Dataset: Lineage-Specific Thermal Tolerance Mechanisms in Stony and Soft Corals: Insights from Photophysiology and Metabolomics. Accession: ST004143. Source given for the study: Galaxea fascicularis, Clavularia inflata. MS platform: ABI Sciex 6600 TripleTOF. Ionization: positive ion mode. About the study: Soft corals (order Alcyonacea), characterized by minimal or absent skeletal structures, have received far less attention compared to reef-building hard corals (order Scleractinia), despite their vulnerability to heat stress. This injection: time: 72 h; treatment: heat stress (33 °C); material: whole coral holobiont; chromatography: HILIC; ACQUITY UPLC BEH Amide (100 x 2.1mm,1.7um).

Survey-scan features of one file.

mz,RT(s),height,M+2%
214.109,123,1.1e6,-
176.035,123,9.2e5,-
173.107,123,9.0e5,-
696.541,124,8.8e6,18
534.400,124,6.3e6,-
95.060,124,5.3e6,-
534.488,124,3.1e6,-
784.582,124,2.6e6,-
516.478,124,2.0e6,-
84.064,124,8.8e5,-
790.619,124,7.9e5,-
556.382,125,9.5e6,-
116.107,125,1.4e6,-
130.061,125,8.0e5,-
860.600,125,1.6e6,-
390.264,125,1.5e6,-
806.629,125,1.4e6,-
747.633,125,1.3e6,-
152.118,125,1.0e6,-
153.114,125,8.7e5,-
542.367,126,6.0e6,-
733.617,126,5.2e6,-
948.567,126,4.1e6,-
520.385,126,2.9e6,-
761.648,126,2.4e6,-
780.618,126,2.1e6,-
757.618,126,2.0e6,-
81.045,126,1.8e6,-
137.090,126,1.8e6,-
154.061,126,1.8e6,-
373.183,126,1.1e6,-
122.081,126,9.0e5,-
151.087,126,8.6e5,-
139.061,126,8.5e5,-
814.624,127,3.1e6,-
375.261,127,1.5e6,-
850.594,127,1.2e6,-
331.227,127,1.0e6,-
808.581,127,8.5e5,-
972.568,127,4.4e6,-
744.617,127,3.1e6,-
135.092,127,1.2e6,-
158.071,127,9.7e5,-
925.576,127,9.2e5,-
949.571,128,2.3e6,-
947.556,128,1.9e6,-
721.617,128,1.6e6,-
506.312,128,1.3e6,-
951.586,128,1.1e6,-
391.193,128,8.0e5,-
718.597,129,7.3e6,-
345.206,129,2.8e6,-
910.644,129,2.5e6,-
743.602,129,1.3e6,-
781.619,129,1.2e6,-
840.648,129,1.2e6,-
383.226,129,8.7e5,-
162.066,129,8.6e5,-
776.581,129,1.1e7,-
826.593,129,7.9e6,-
297.185,129,6.3e6,-
756.614,129,3.7e6,-
89.068,129,2.7e6,-
347.221,129,2.6e6,-
856.606,129,2.2e6,-
320.256,129,2.1e6,-
299.201,129,1.9e6,-
740.584,129,1.8e6,-
118.086,129,1.5e6,-
78.287,129,1.5e6,-
979.538,129,1.2e6,-
953.523,129,1.2e6,-
547.253,129,1.2e6,-
446.327,129,1.1e6,-
285.221,129,1.1e6,-
207.124,129,9.5e5,-
966.577,129,9.0e5,-
194.154,129,9.0e5,-
906.537,129,8.1e5,-
814.591,130,4.4e6,-
452.246,130,4.1e6,-
774.568,130,4.0e6,-
448.342,130,3.0e6,-
946.552,130,2.9e6,-
206.154,130,1.7e6,-
549.267,130,1.3e6,-
72.081,130,1.3e6,-
609.452,130,1.2e6,-
712.637,130,1.2e6,-
105.070,130,1.1e6,-
812.577,130,1.1e6,-
848.588,130,1.0e6,-
924.557,130,8.7e5,-
533.272,130,8.1e5,-
752.589,131,3.6e6,-
750.568,131,3.4e6,-
990.579,131,1.1e6,-
960.567,131,1.1e6,-
576.390,131,9.9e5,-
466.329,131,9.1e5,-
